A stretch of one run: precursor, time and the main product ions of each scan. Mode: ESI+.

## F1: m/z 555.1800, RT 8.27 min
555.1726/24.5 | 515.2503/17.6 | 512.2073/22.6 | 511.2160/100.0 | 511.1970/32.2 | 491.1507/13.2 | 471.1808/16.0 | 470.7881/14.3 | 470.3395/28.7 | 457.0579/17.6 | 456.2499/25.4 | 451.2017/14.3 | 421.2051/16.0 | 386.2274/23.2 | 353.1919/14.3 | 353.0082/21.5 | 331.2839/19.3 | 314.0591/14.9 | 291.1265/14.9 | 208.1579/14.9 | 205.0815/13.2 | 83.0539/17.1

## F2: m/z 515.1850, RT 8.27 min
498.2845/69.6 | 498.2701/44.9 | 464.1668/40.6 | 463.3995/72.4 | 456.2997/100.0 | 448.2599/46.4 | 429.9784/40.6 | 383.2320/37.7 | 375.1287/86.2 | 371.2401/37.7 | 369.2155/78.3 | 332.1440/59.4 | 331.1441/58.0 | 286.1335/37.7 | 261.1027/59.4 | 234.1302/56.5 | 208.9507/44.9 | 171.0846/39.1 | 168.0314/56.5 | 135.0787/58.0 | 116.0837/79.7 | 97.0333/40.6

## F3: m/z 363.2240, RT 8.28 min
345.2309/58.3 | 328.2011/34.7 | 322.1831/54.1 | 284.1165/36.1 | 281.2125/36.1 | 281.1317/55.6 | 265.1065/100.0 | 261.1529/34.7 | 259.1011/45.8 | 211.1035/34.7 | 203.0915/38.9 | 200.8082/45.8 | 194.0791/38.9 | 186.0828/33.3 | 182.0271/33.3 | 180.0117/86.1 | 177.1226/33.3 | 166.0828/34.7 | 149.1338/33.3 | 133.1003/41.7 | 119.0913/54.1 | 95.0908/51.4

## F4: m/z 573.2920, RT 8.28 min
555.3682/47.9 | 550.7883/38.0 | 533.1730/38.0 | 479.2342/83.1 | 459.1847/38.0 | 442.0708/47.9 | 439.1507/40.8 | 412.2126/66.2 | 402.1844/52.1 | 395.1798/45.1 | 391.1635/52.1 | 266.1356/38.0 | 261.1228/60.5 | 260.1387/46.5 | 235.2175/40.8 | 229.0460/100.0 | 221.1568/56.3 | 219.1378/36.6 | 213.1142/53.5 | 203.0647/42.2 | 189.0819/50.7 | 180.1064/42.2

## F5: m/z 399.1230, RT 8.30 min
381.3308/97.9 | 381.2728/45.4 | 359.2197/64.9 | 359.1867/54.8 | 358.1987/66.4 | 357.2116/59.4 | 355.2877/38.4 | 317.1781/100.0 | 317.1528/43.1 | 293.1354/33.8 | 257.1614/30.3 | 226.1467/59.4 | 209.0977/32.6 | 194.1313/30.3 | 193.0941/32.6 | 185.1316/44.3 | 156.0367/33.8 | 152.1072/33.8 | 150.0334/49.0 | 137.0617/31.5 | 124.1258/31.5 | 98.9825/36.1

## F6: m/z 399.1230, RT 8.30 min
359.2735/23.7 | 359.2258/100.0 | 358.2350/33.1 | 356.1911/26.1 | 339.3552/27.6 | 336.1967/23.7 | 318.1644/29.0 | 317.1754/58.3 | 317.1589/51.3 | 302.7003/37.9 | 293.2089/31.6 | 286.2408/29.2 | 256.1816/26.1 | 243.0796/26.1 | 238.1156/32.4 | 237.1075/29.2 | 218.1032/26.8 | 195.1060/26.1 | 165.0390/26.1 | 137.1327/26.1 | 107.0504/45.0 | 91.0583/42.6

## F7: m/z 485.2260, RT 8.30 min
441.1714/28.1 | 431.2190/44.7 | 404.2714/57.9 | 395.2808/37.7 | 388.1432/38.6 | 381.1863/31.6 | 355.7677/29.8 | 305.2540/33.3 | 291.2125/23.7 | 287.1970/22.8 | 282.1874/31.6 | 255.1817/38.6 | 251.1221/32.5 | 247.2007/29.0 | 245.1530/26.3 | 183.0583/37.7 | 182.0858/25.4 | 139.0746/22.8 | 130.0461/27.2 | 109.1086/100.0 | 95.0891/22.8 | 88.0772/24.6

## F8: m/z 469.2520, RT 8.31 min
453.2678/49.3 | 451.2920/52.1 | 434.2507/40.8 | 433.2590/32.4 | 433.1633/33.8 | 429.2245/40.8 | 429.1869/39.4 | 411.2436/39.4 | 387.2477/36.6 | 380.1559/80.3 | 372.1357/35.2 | 370.2588/49.3 | 365.2078/33.8 | 327.1361/33.8 | 269.1346/32.4 | 263.1568/32.4 | 254.1357/100.0 | 236.1875/33.8 | 175.1483/56.3 | 166.1227/43.7 | 107.0462/42.2 | 81.0688/35.2

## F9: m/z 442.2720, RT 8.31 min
407.3760/18.6 | 381.2484/18.6 | 361.2616/35.7 | 331.2623/27.9 | 293.1506/22.8 | 291.1575/17.6 | 290.7710/20.0 | 273.1639/27.9 | 273.1449/25.0 | 263.1664/100.0 | 231.1411/30.7 | 231.1282/17.9 | 219.0971/17.9 | 213.1232/32.1 | 209.1283/17.9 | 199.1051/17.9 | 195.1016/29.3 | 191.1805/17.9 | 175.1082/25.7 | 149.0616/46.4 | 142.1301/20.0 | 121.1010/22.8

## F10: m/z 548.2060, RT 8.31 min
513.1832/6.9 | 420.1537/35.4 | 419.1685/12.2 | 419.1476/100.0 | 392.1704/3.3 | 376.1219/6.8 | 375.1341/3.5 | 375.1201/10.9 | 281.0856/19.0 | 281.0727/3.9 | 135.0800/13.8

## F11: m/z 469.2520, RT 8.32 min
461.4422/42.1 | 429.2747/73.7 | 429.2397/42.1 | 428.2933/49.1 | 409.2915/54.4 | 407.3393/94.7 | 359.3070/52.6 | 348.1751/100.0 | 328.7205/73.7 | 308.1312/40.4 | 305.1097/45.6 | 295.1560/42.1 | 294.2549/61.4 | 290.2210/42.1 | 280.1719/64.9 | 275.2044/40.4 | 228.0705/42.1 | 214.1319/42.1 | 203.1761/49.1 | 183.0986/42.1 | 166.0829/42.1 | 67.0620/66.7

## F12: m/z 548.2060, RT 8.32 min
420.1590/15.3 | 420.1448/6.4 | 419.1504/100.0 | 375.1234/10.1 | 281.0818/10.3 | 135.0806/9.1

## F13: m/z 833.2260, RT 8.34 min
833.2271/100.0 | 815.2811/4.0 | 790.2652/2.6 | 743.4264/3.6 | 729.8365/2.3 | 715.3815/2.8 | 711.7316/2.7 | 673.3732/3.3 | 605.7653/4.6 | 600.2582/3.4 | 600.2260/4.8 | 586.5739/6.0 | 551.7712/2.7 | 539.7886/3.4 | 529.2682/2.9 | 526.2001/2.3 | 476.1938/6.1 | 440.9167/2.4 | 413.1329/3.5 | 394.8448/2.4 | 370.1172/3.5 | 304.0684/2.9

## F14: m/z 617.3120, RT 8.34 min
600.2785/37.8 | 599.2531/100.0 | 598.2762/39.2 | 558.2677/33.8 | 554.7651/41.9 | 526.3337/58.1 | 501.2552/35.1 | 487.8971/32.4 | 477.7978/48.6 | 477.2600/33.8 | 467.2048/45.9 | 456.3886/32.4 | 422.1938/43.2 | 421.7306/39.2 | 412.0829/35.1 | 397.2117/51.4 | 359.1298/56.7 | 347.1747/32.4 | 329.1888/32.4 | 276.2112/35.1 | 270.1523/33.8 | 207.0698/70.3

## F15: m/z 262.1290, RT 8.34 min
247.1343/33.0 | 247.1235/34.2 | 246.1300/33.0 | 244.1190/34.2 | 234.1342/63.6 | 233.1127/73.1 | 232.1174/100.0 | 221.1310/46.0 | 216.1738/35.3 | 205.1949/37.7 | 191.0924/63.6 | 176.1521/60.1 | 175.1225/42.4 | 175.0571/67.2 | 161.1412/73.1 | 139.0054/35.7 | 133.1012/50.7 | 131.0545/35.3 | 120.0813/35.3 | 118.0719/49.5 | 95.0843/47.1 | 93.0650/38.9

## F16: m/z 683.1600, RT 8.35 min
666.3676/38.6 | 665.4127/75.4 | 639.1922/38.6 | 623.9667/38.6 | 610.3437/40.3 | 607.5012/36.8 | 602.7721/54.4 | 601.6822/45.6 | 599.2817/50.9 | 595.8331/50.9 | 569.3542/57.9 | 517.1611/100.0 | 483.2120/36.8 | 448.1652/38.6 | 415.1359/59.7 | 413.3926/36.8 | 397.2812/73.7 | 386.1490/50.9 | 337.1753/49.1 | 328.1667/45.6 | 319.1240/36.8 | 291.2264/36.8

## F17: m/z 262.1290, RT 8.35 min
248.1608/71.2 | 248.0609/58.9 | 247.1285/45.2 | 207.0803/35.6 | 206.1489/35.6 | 197.1389/75.3 | 192.1725/64.4 | 185.1392/38.4 | 174.0496/39.7 | 172.1257/35.6 | 163.1363/37.0 | 159.0825/34.2 | 138.1318/38.4 | 135.9951/38.4 | 134.0944/47.9 | 130.9889/45.2 | 120.0763/34.2 | 119.0864/35.6 | 109.1014/37.0 | 106.0621/100.0 | 98.9773/32.9 | 79.0540/41.1

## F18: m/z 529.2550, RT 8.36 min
500.2499/39.7 | 499.1906/49.4 | 489.3300/34.9 | 463.1408/37.3 | 411.1168/36.1 | 409.1491/31.3 | 406.0979/61.4 | 403.0534/60.2 | 397.2013/31.3 | 382.2302/72.2 | 380.2731/74.6 | 306.2019/100.0 | 306.1903/39.7 | 305.1605/37.3 | 266.1819/36.1 | 265.1125/85.5 | 259.1047/43.3 | 256.1039/32.5 | 209.1309/39.7 | 149.0210/62.6 | 121.0350/36.1 | 89.0640/62.6

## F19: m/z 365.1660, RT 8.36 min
321.2073/30.9 | 306.2021/31.6 | 283.1089/15.1 | 265.1565/25.9 | 263.1295/18.7 | 245.1906/15.1 | 220.0804/100.0 | 218.9384/26.6 | 212.1620/21.6 | 207.1210/20.1 | 201.0428/36.7 | 191.0176/18.0 | 179.0762/17.3 | 173.1354/15.8 | 167.0467/25.9 | 157.0976/18.0 | 114.0099/35.3 | 111.0024/15.1 | 110.0073/15.1 | 108.0436/18.0 | 93.0788/16.6 | 57.0332/16.6

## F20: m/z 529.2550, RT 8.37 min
487.2334/61.5 | 485.2718/52.3 | 483.3078/50.8 | 483.2204/50.8 | 442.2690/43.1 | 431.3305/52.3 | 429.3135/44.6 | 429.1424/47.7 | 425.1671/40.0 | 419.1587/50.8 | 393.0672/47.7 | 385.2252/40.0 | 370.1930/76.9 | 340.1692/56.9 | 306.2104/55.4 | 299.1526/50.8 | 291.0292/73.8 | 265.1039/58.5 | 257.2409/38.4 | 239.1553/69.2 | 179.0830/100.0 | 89.0678/52.3

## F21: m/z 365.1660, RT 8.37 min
360.0903/88.9 | 345.2084/31.1 | 324.2054/26.7 | 307.1510/33.3 | 305.2510/40.0 | 305.1383/28.9 | 287.2122/36.7 | 286.8361/26.7 | 279.1288/31.1 | 267.1187/33.3 | 251.1250/34.5 | 246.1712/26.7 | 244.1389/40.0 | 237.0917/43.4 | 216.1371/35.6 | 204.1508/27.8 | 193.1351/100.0 | 173.0406/27.8 | 154.1283/51.1 | 149.1330/31.1 | 137.1326/27.8 | 113.0992/50.0

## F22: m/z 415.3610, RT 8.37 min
335.1292/4.3 | 297.3125/3.1 | 297.2967/10.3 | 296.3154/5.5 | 296.2943/100.0 | 294.1479/3.7 | 291.1522/3.1 | 273.1613/3.3 | 259.1434/3.1 | 225.0473/3.1 | 167.0961/3.5 | 167.0353/3.8 | 119.0845/3.5 | 108.0748/3.5

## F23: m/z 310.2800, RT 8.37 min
292.2162/3.1 | 269.1878/5.6 | 240.0922/3.4 | 229.2384/6.6 | 228.2336/100.0 | 196.1070/5.2 | 192.1515/3.8 | 191.0676/3.7 | 163.1500/4.1 | 131.0881/3.8 | 123.1155/10.8 | 95.0868/6.8 | 81.0756/5.6 | 71.0540/6.4 | 67.0563/4.2

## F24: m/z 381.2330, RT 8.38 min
381.2329/11.9 | 364.1972/6.6 | 363.2021/8.8 | 342.1844/66.2 | 342.1575/6.2 | 340.2105/18.1 | 332.1778/6.4 | 315.8647/12.6 | 309.1779/12.1 | 280.8885/8.6 | 277.0871/6.6 | 271.1259/6.8 | 265.1861/6.4 | 221.0874/9.5 | 179.1104/6.6 | 174.0846/5.3 | 173.0794/21.0 | 171.0656/100.0 | 137.1386/7.7 | 128.0757/5.7 | 125.0204/7.9 | 71.0832/5.3

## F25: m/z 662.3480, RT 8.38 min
628.2130/27.6 | 624.3406/18.6 | 617.6865/16.7 | 603.2499/36.6 | 576.4807/21.8 | 571.0903/18.0 | 562.3346/23.1 | 550.2723/21.8 | 536.2092/20.5 | 491.2067/25.7 | 470.2890/21.8 | 391.2352/23.7 | 372.2124/66.1 | 358.2366/16.0 | 357.1485/21.8 | 355.0889/17.3 | 266.1196/21.8 | 265.1097/100.0 | 247.0962/24.4 | 215.0983/19.9 | 118.0702/19.2 | 96.9268/17.3

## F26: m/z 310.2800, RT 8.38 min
270.1779/9.8 | 269.1982/15.8 | 264.2441/14.8 | 254.1799/8.5 | 241.0695/13.3 | 229.2334/23.2 | 229.1185/7.3 | 228.2468/13.5 | 228.2312/100.0 | 208.1137/11.3 | 195.0627/16.8 | 181.0805/8.3 | 179.1080/9.8 | 149.1402/10.0 | 142.1257/8.5 | 140.0316/8.3 | 139.0616/8.0 | 123.1278/15.5 | 113.0621/9.8 | 83.0831/9.0 | 81.0755/14.8 | 81.0695/15.3

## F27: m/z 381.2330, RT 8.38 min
367.1929/6.4 | 345.2039/6.4 | 343.1802/5.2 | 342.1955/7.4 | 342.1801/28.2 | 341.2233/7.2 | 327.7038/8.6 | 317.2018/5.2 | 309.2080/5.2 | 303.1950/6.7 | 295.1638/6.2 | 243.0743/7.0 | 201.1677/5.4 | 173.0843/10.5 | 173.0770/9.9 | 172.0693/5.6 | 171.0718/37.8 | 171.0643/100.0 | 171.0432/12.2 | 150.0954/10.0 | 116.0581/8.9 | 100.1174/6.8

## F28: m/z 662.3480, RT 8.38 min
627.2386/24.3 | 627.2125/30.9 | 627.1920/35.6 | 619.2488/44.0 | 617.1387/32.8 | 609.2429/30.9 | 608.4193/60.8 | 557.3066/24.3 | 536.7678/41.2 | 530.3015/31.8 | 471.1609/35.6 | 449.1778/25.3 | 414.1277/23.4 | 405.2209/27.1 | 336.1180/28.1 | 281.1939/29.0 | 266.1205/30.9 | 265.1105/100.0 | 232.0611/55.2 | 215.0890/73.9 | 147.1249/72.1 | 127.0896/22.5

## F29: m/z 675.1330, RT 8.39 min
660.3184/39.7 | 657.4138/76.5 | 615.3625/100.0 | 587.8374/38.2 | 581.2790/39.7 | 560.1652/42.7 | 552.9171/72.1 | 505.3448/39.7 | 494.4488/73.6 | 489.4363/44.1 | 387.3064/35.3 | 371.0977/32.4 | 361.1934/60.3 | 344.0384/54.4 | 333.2711/33.8 | 319.0287/53.0 | 265.1077/95.6 | 224.1691/36.8 | 218.9999/42.7 | 208.0665/32.4 | 207.0685/69.1 | 161.0725/44.1

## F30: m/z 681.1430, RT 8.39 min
664.3922/31.0 | 662.0229/23.6 | 653.0167/21.4 | 645.9124/47.2 | 635.3531/22.9 | 632.4000/31.7 | 624.3702/31.7 | 616.8145/31.7 | 602.3188/29.5 | 599.4034/22.9 | 595.2961/26.6 | 579.2691/28.8 | 433.1983/22.1 | 339.1331/22.1 | 276.0490/29.5 | 266.1116/26.6 | 265.1176/54.0 | 265.1063/74.2 | 229.0533/56.7 | 229.0458/21.6 | 207.0708/100.0 | 207.0599/26.8

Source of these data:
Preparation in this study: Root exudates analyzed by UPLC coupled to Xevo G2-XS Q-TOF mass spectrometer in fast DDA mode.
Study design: Root exudates of about 19 cover crop species were profiled by untapped LC-MS/MS in data-dependent acquisition mode. Each species has about three replicates, alongside pooled QC and blank samples. The design supports comparing exudate profiles between species.
This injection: run type: pooled QC
Data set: CoverCrop RootExudates LCMS/MS DDA
Tags: cover crops
Repository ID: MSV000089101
